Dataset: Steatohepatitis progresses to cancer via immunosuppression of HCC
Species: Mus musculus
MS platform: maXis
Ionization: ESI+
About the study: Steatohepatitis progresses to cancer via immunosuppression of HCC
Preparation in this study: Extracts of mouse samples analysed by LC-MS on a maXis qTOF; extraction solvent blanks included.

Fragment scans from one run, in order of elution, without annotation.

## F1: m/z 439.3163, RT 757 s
439.319 = 999
173.020 = 340
174.015 = 45
265.244 = 42
411.825 = 41
196.067 = 40
422.962 = 40
247.088 = 38
390.203 = 38
134.999 = 37
436.810 = 37
342.798 = 36
437.313 = 36
90.972 = 35
270.983 = 35
107.954 = 33
117.027 = 33
159.109 = 32
222.096 = 32
318.177 = 32
349.177 = 32
371.841 = 32

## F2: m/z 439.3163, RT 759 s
439.319 = 999
173.017 = 597
147.059 = 109
287.003 = 109
437.182 = 109
422.782 = 105
292.102 = 102
423.187 = 99
363.762 = 96
247.236 = 92
436.814 = 92
174.024 = 89
390.782 = 86
201.160 = 76
82.947 = 73
200.993 = 66
313.274 = 66
437.317 = 66
180.989 = 63
191.038 = 63
376.732 = 63
107.966 = 59

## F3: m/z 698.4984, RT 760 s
119.084 = 999
698.498 = 500
653.441 = 350
654.442 = 263
129.053 = 156
561.479 = 156
135.079 = 143
695.970 = 91
655.446 = 77
385.304 = 72
618.079 = 66
696.542 = 60
161.093 = 58
487.318 = 58
632.370 = 58
679.583 = 56
682.593 = 56
228.000 = 54
139.075 = 52
85.028 = 50
275.210 = 50
386.298 = 50

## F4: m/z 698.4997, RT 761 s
698.495 = 999
119.084 = 789
561.490 = 299
653.444 = 266
654.445 = 230
239.235 = 177
694.973 = 160
562.487 = 149
117.089 = 130
682.809 = 116
282.279 = 113
99.078 = 111
113.943 = 111
242.854 = 102
695.483 = 100
91.051 = 91
653.602 = 91
161.125 = 89
408.261 = 89
134.067 = 86
445.123 = 86
111.044 = 83

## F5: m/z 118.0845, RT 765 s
118.085 = 999
117.959 = 298
116.972 = 140
117.110 = 110
117.977 = 92
118.120 = 92

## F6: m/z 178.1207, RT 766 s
178.120 = 999
119.047 = 195
138.928 = 103
148.077 = 92
149.077 = 89
153.933 = 81
135.926 = 71
167.077 = 64
135.104 = 60
132.069 = 50

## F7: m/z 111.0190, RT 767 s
97.009 = 999
88.006 = 535
106.016 = 263
89.000 = 147
94.059 = 129
109.011 = 120

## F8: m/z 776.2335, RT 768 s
371.098 = 999
355.070 = 639
445.116 = 380
299.061 = 361
776.233 = 269
285.004 = 247
359.028 = 240
372.103 = 225
503.105 = 219
446.122 = 210
223.060 = 210
297.077 = 204
225.041 = 201
429.085 = 127
356.067 = 126
373.091 = 116
504.112 = 115
430.105 = 108
341.016 = 105
281.051 = 102
207.031 = 96
149.044 = 94

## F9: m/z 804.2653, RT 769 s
804.263 = 999
87.042 = 304
802.277 = 185
371.100 = 171
802.239 = 168
802.562 = 168
801.153 = 140
772.061 = 129
228.896 = 119
467.093 = 119
552.168 = 119
140.109 = 112
801.666 = 112
498.256 = 108
534.533 = 108
616.126 = 105
626.070 = 105
801.542 = 105
352.946 = 101
623.397 = 101
233.167 = 98
679.571 = 94

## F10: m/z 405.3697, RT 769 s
405.374 = 999
218.038 = 59
238.917 = 55
223.009 = 48
263.101 = 47
345.104 = 47
312.985 = 45
354.822 = 43
403.349 = 43
363.982 = 41
370.151 = 40
182.897 = 38
252.867 = 38
385.701 = 33
266.065 = 31
190.897 = 28
192.030 = 28
320.857 = 28
403.321 = 28
137.056 = 24
297.951 = 24
145.055 = 22

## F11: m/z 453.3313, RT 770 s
453.328 = 999
187.035 = 440
400.768 = 38
444.806 = 38
80.947 = 34
116.972 = 34
365.133 = 34
451.274 = 33
345.159 = 32
245.810 = 31
411.264 = 31
269.096 = 30
411.199 = 28
434.313 = 28
450.407 = 28
285.811 = 27
300.292 = 26
313.121 = 26
382.759 = 26
450.372 = 26
451.426 = 26
337.839 = 25

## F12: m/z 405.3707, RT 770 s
405.370 = 999
204.937 = 68
403.228 = 63
389.220 = 60
286.958 = 58
366.873 = 58
365.013 = 56
166.127 = 51
368.930 = 48
112.046 = 41
184.076 = 41

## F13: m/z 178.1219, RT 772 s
178.120 = 999
92.057 = 80
135.929 = 69
160.080 = 59
137.918 = 56
153.939 = 41

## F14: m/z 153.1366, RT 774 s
153.134 = 999
112.094 = 44
98.061 = 39

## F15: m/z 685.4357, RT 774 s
685.442 = 999
655.473 = 108
643.431 = 100
545.453 = 77
413.230 = 62
546.464 = 54
683.525 = 54
656.469 = 52
438.297 = 49
401.210 = 46
540.438 = 46
204.088 = 43
548.469 = 43
676.918 = 43
458.031 = 42
342.009 = 41
164.004 = 39
541.439 = 38
120.934 = 37
413.327 = 37
523.472 = 35
258.136 = 34

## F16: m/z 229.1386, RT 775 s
229.139 = 999
181.978 = 107
118.964 = 95
119.970 = 85
163.972 = 85
144.117 = 76
129.969 = 69
145.954 = 63
165.958 = 63
120.841 = 57
162.908 = 57
159.038 = 50
216.027 = 50

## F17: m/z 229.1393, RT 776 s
229.139 = 999
163.962 = 128
184.156 = 74
149.010 = 69
149.069 = 59
159.969 = 59
148.086 = 56
199.093 = 56
142.993 = 47
147.950 = 42
157.096 = 39
213.154 = 34

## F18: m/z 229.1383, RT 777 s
229.136 = 999
173.042 = 129
184.888 = 120
163.969 = 113
181.975 = 104
171.832 = 101
118.966 = 83
130.969 = 83
119.955 = 70
189.114 = 61
134.955 = 52
142.992 = 52
184.862 = 49
132.968 = 40
186.972 = 40

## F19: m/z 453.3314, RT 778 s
453.330 = 999
187.034 = 713
188.038 = 102
205.043 = 39
176.980 = 26
121.063 = 23
207.071 = 22
434.300 = 22

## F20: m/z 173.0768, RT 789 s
173.076 = 999
130.061 = 148
133.927 = 145
116.971 = 113
133.080 = 94
118.051 = 69
87.046 = 66
90.975 = 66
159.076 = 53

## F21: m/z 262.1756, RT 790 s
241.013 = 999
220.863 = 832
161.093 = 666
230.876 = 416
116.968 = 312
230.131 = 271

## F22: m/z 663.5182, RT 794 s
663.511 = 999
523.476 = 315
660.556 = 94
661.524 = 94
264.276 = 78
331.183 = 78
295.001 = 72
186.137 = 70
266.181 = 70
523.032 = 68
661.391 = 68
165.158 = 64
342.766 = 64
660.464 = 62
175.147 = 60
313.270 = 56
607.371 = 56
610.434 = 56
136.057 = 54
169.120 = 54
189.165 = 54
287.897 = 54

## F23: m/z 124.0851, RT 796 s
124.086 = 999
123.090 = 103
124.037 = 64
123.964 = 33
123.873 = 15
123.046 = 14

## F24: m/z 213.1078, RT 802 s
213.108 = 999
130.084 = 724
107.948 = 77
145.072 = 65
195.140 = 53
197.106 = 53

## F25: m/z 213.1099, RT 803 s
213.111 = 999
130.082 = 235
146.078 = 91
170.188 = 79
187.100 = 76
195.116 = 76
131.088 = 72
82.942 = 64

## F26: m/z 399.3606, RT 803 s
190.888 = 999
177.067 = 869
173.925 = 760
381.364 = 717
97.062 = 673
85.104 = 651
177.160 = 651
179.072 = 630
352.804 = 630
231.087 = 608
109.063 = 564
251.111 = 564
186.054 = 543
299.160 = 521
80.947 = 500
295.166 = 500
343.774 = 500
273.225 = 456
351.186 = 434
322.791 = 412
353.239 = 412
239.090 = 391

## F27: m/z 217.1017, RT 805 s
217.103 = 999
80.947 = 134
163.121 = 110
161.099 = 103
201.093 = 89
148.094 = 82
151.143 = 58
133.928 = 55
151.940 = 55
209.942 = 51
190.070 = 48

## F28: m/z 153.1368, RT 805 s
153.136 = 999
108.083 = 72
111.064 = 63
126.102 = 56
124.085 = 38

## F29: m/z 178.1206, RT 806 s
178.119 = 999
135.925 = 217
91.035 = 57
136.087 = 57
93.033 = 54
119.025 = 54
140.089 = 54
135.988 = 48
135.027 = 42
155.931 = 39

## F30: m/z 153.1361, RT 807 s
153.137 = 999
124.081 = 54

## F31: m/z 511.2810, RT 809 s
142.937 = 999
511.279 = 188
509.501 = 119
282.274 = 94
198.868 = 90
254.257 = 88
226.224 = 73
144.941 = 65
469.336 = 63
271.261 = 61
508.427 = 56
97.100 = 54
184.887 = 54
189.911 = 54
508.345 = 54
343.773 = 52
253.253 = 50
145.185 = 48
167.975 = 48
198.956 = 46
212.027 = 46
137.095 = 42

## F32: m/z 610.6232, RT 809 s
565.566 = 999
282.275 = 686
310.306 = 630
299.303 = 509
566.574 = 402
327.332 = 349
311.311 = 284
283.281 = 179
300.302 = 141
216.918 = 104
284.289 = 99
607.478 = 97
569.247 = 87
281.287 = 82
330.041 = 82
565.479 = 82
241.918 = 78
308.119 = 78
311.258 = 73
325.290 = 70
264.250 = 65
299.244 = 65

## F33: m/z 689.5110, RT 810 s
689.509 = 999
687.502 = 103
421.268 = 79
686.445 = 77
422.273 = 57
305.872 = 54
643.494 = 53
617.409 = 51
602.485 = 48
341.154 = 46
681.447 = 37
190.904 = 35
313.189 = 35
242.871 = 34
396.888 = 34
369.333 = 33
254.248 = 31
404.271 = 31
641.283 = 31
687.320 = 31
218.150 = 30
391.978 = 30

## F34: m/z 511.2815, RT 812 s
142.937 = 999
244.167 = 103
160.939 = 88
399.238 = 81
342.148 = 67
126.098 = 63
144.934 = 63
509.342 = 63
166.056 = 61
172.084 = 56
288.846 = 54
372.936 = 54
416.018 = 52
216.917 = 50
219.100 = 50
364.787 = 50
143.931 = 47
106.958 = 45
146.054 = 45
230.041 = 45
90.976 = 43
209.077 = 43

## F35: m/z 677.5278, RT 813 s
677.530 = 999
142.937 = 183
675.462 = 80
264.840 = 74
165.090 = 53
675.539 = 51
675.943 = 50
266.829 = 42
287.188 = 36
611.017 = 36
310.852 = 34
452.481 = 33
458.238 = 33
511.276 = 31
97.031 = 28
299.237 = 28
306.933 = 28
389.097 = 28
610.469 = 28
673.588 = 28
231.195 = 26
410.340 = 26

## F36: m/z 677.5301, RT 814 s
677.530 = 999
142.937 = 172
674.538 = 109
369.354 = 71
675.450 = 71
674.575 = 63
363.246 = 53
362.201 = 46
675.542 = 46
534.538 = 42
370.359 = 41
223.042 = 40
543.492 = 39
262.243 = 37
675.282 = 37
272.849 = 36
674.930 = 33
101.069 = 32
123.117 = 32
362.266 = 32
427.363 = 32
432.947 = 32

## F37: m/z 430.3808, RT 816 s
165.088 = 999
430.377 = 750
205.121 = 194
136.086 = 185
164.082 = 136
166.094 = 128
177.091 = 102
338.346 = 102
190.900 = 96
164.912 = 94
173.131 = 77
149.095 = 75
130.075 = 70
428.187 = 68
428.289 = 66
427.072 = 64
387.741 = 60
180.117 = 57
409.970 = 55
240.185 = 53
95.049 = 51
163.106 = 51

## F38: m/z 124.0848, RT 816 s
124.085 = 999
83.058 = 22

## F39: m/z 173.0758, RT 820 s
173.078 = 999
130.064 = 111
145.949 = 83
128.142 = 79

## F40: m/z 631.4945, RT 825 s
586.437 = 999
530.371 = 358
587.437 = 356
474.309 = 310
418.247 = 291
362.182 = 209
531.375 = 171
628.068 = 153
629.502 = 149
475.315 = 109
419.249 = 91
631.498 = 89
629.087 = 68
306.121 = 67
588.451 = 58
629.434 = 45
307.128 = 39
628.408 = 39
250.057 = 37
530.435 = 35
628.757 = 34
223.065 = 33

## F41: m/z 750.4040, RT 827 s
709.378 = 999
711.378 = 406
710.383 = 352
712.383 = 132
693.348 = 86
695.342 = 52
694.343 = 49
746.836 = 45
747.500 = 42
747.848 = 38
713.362 = 33

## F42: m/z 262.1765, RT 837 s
262.178 = 999
90.977 = 164
200.977 = 123
206.122 = 107
218.132 = 92
163.074 = 89
82.942 = 82
135.004 = 82
171.000 = 73
238.995 = 73
203.095 = 70
180.075 = 66
125.924 = 60
195.873 = 57
245.151 = 57
194.013 = 54
237.999 = 51

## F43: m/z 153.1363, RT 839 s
153.138 = 999
111.987 = 140
110.068 = 80
109.040 = 73
109.074 = 73
138.114 = 70
112.083 = 65
97.073 = 62
126.079 = 47

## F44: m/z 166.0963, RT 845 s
166.095 = 999
124.083 = 376
148.085 = 290
83.058 = 156
107.061 = 131
121.073 = 117
120.083 = 96
147.995 = 71

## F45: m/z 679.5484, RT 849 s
679.547 = 999
677.424 = 63
537.488 = 25
339.250 = 21
201.141 = 21
491.783 = 16
498.177 = 16
538.515 = 16
666.209 = 16
246.185 = 15
395.993 = 15
652.524 = 14
609.553 = 13
668.037 = 13
675.460 = 13
620.693 = 12
677.483 = 12
643.442 = 12
677.998 = 12
168.109 = 11
612.974 = 11
631.414 = 11

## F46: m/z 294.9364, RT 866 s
226.950 = 999
90.976 = 505
116.974 = 122
211.957 = 110
237.112 = 106
293.142 = 106
160.959 = 99
259.965 = 99
158.956 = 91
227.950 = 87
253.120 = 87
293.090 = 72
236.949 = 57
80.946 = 49

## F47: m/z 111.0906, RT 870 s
111.090 = 999
106.015 = 161
88.005 = 151

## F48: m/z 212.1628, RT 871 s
212.160 = 999
130.084 = 818
131.088 = 176
142.068 = 135
170.183 = 129
197.084 = 109
82.943 = 98
173.092 = 98
198.103 = 93
153.162 = 83

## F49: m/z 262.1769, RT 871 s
262.179 = 999
144.982 = 104
155.031 = 79
217.877 = 74
184.885 = 71
216.112 = 71
138.104 = 66
202.129 = 66
237.882 = 66
178.092 = 63
179.106 = 63
189.091 = 60
90.981 = 57
192.015 = 57
192.907 = 44
172.081 = 38
226.899 = 33

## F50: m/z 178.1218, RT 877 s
178.120 = 999
119.047 = 108
80.048 = 35
137.103 = 35
122.096 = 34
162.097 = 32
97.076 = 27
107.968 = 26
160.065 = 25
138.891 = 22
138.097 = 20

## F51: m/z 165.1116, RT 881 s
165.109 = 999
124.085 = 362
148.083 = 296
119.980 = 140
146.957 = 136
149.094 = 107
140.951 = 103
122.082 = 90
81.041 = 82
122.957 = 78
150.078 = 70

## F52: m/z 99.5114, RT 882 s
97.008 = 999
88.002 = 439
98.004 = 205
78.997 = 168
87.005 = 122
96.007 = 59
93.955 = 41

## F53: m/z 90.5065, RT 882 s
88.003 = 999
87.003 = 259
78.999 = 64
88.036 = 43
89.000 = 41

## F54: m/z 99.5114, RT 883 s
97.008 = 999
88.003 = 668
98.005 = 195
87.004 = 176
89.003 = 154
96.008 = 115
78.999 = 92
74.938 = 68
83.997 = 47

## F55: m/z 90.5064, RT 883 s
88.004 = 999
87.003 = 867
89.002 = 172
78.998 = 60
77.998 = 52
79.996 = 33

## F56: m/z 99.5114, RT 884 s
97.009 = 999
87.004 = 697
96.008 = 629
88.003 = 559
98.006 = 342
78.998 = 217
89.002 = 137
78.000 = 66
74.938 = 41
84.946 = 36
78.904 = 35
97.061 = 33

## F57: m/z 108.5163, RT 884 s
87.003 = 999
96.007 = 349
77.998 = 205
86.006 = 156
105.010 = 63
82.996 = 60
99.949 = 50
86.983 = 36
88.006 = 35
85.942 = 31
81.998 = 30

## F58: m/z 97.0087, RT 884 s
87.004 = 999
78.985 = 355
82.987 = 355
88.004 = 322
95.027 = 248
94.011 = 190

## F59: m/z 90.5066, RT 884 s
87.004 = 999
88.003 = 256
77.999 = 193
78.998 = 76
82.995 = 54
88.023 = 45
79.017 = 32
89.001 = 32

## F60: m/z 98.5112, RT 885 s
87.003 = 999
96.009 = 721
97.008 = 574
88.005 = 505
77.999 = 240
90.948 = 87
86.004 = 59
83.995 = 41
93.001 = 41
88.999 = 37

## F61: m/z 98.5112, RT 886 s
87.003 = 999
96.008 = 697
97.010 = 410
88.002 = 153
77.999 = 134
89.001 = 97
95.009 = 80
77.881 = 55
90.944 = 55
91.022 = 54
86.007 = 44
79.999 = 43
87.056 = 41
81.937 = 39
95.976 = 38
79.001 = 37
82.994 = 36
86.956 = 33
90.006 = 33
96.110 = 33

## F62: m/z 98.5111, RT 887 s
87.004 = 999
96.009 = 638
97.008 = 178
77.998 = 124
88.002 = 113
90.948 = 77
86.007 = 70
95.010 = 53
87.118 = 35
84.000 = 33

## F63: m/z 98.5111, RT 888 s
96.008 = 999
87.003 = 978
78.000 = 183
88.000 = 165
97.009 = 160
82.997 = 84
86.006 = 79
95.009 = 77
90.948 = 53
82.018 = 33
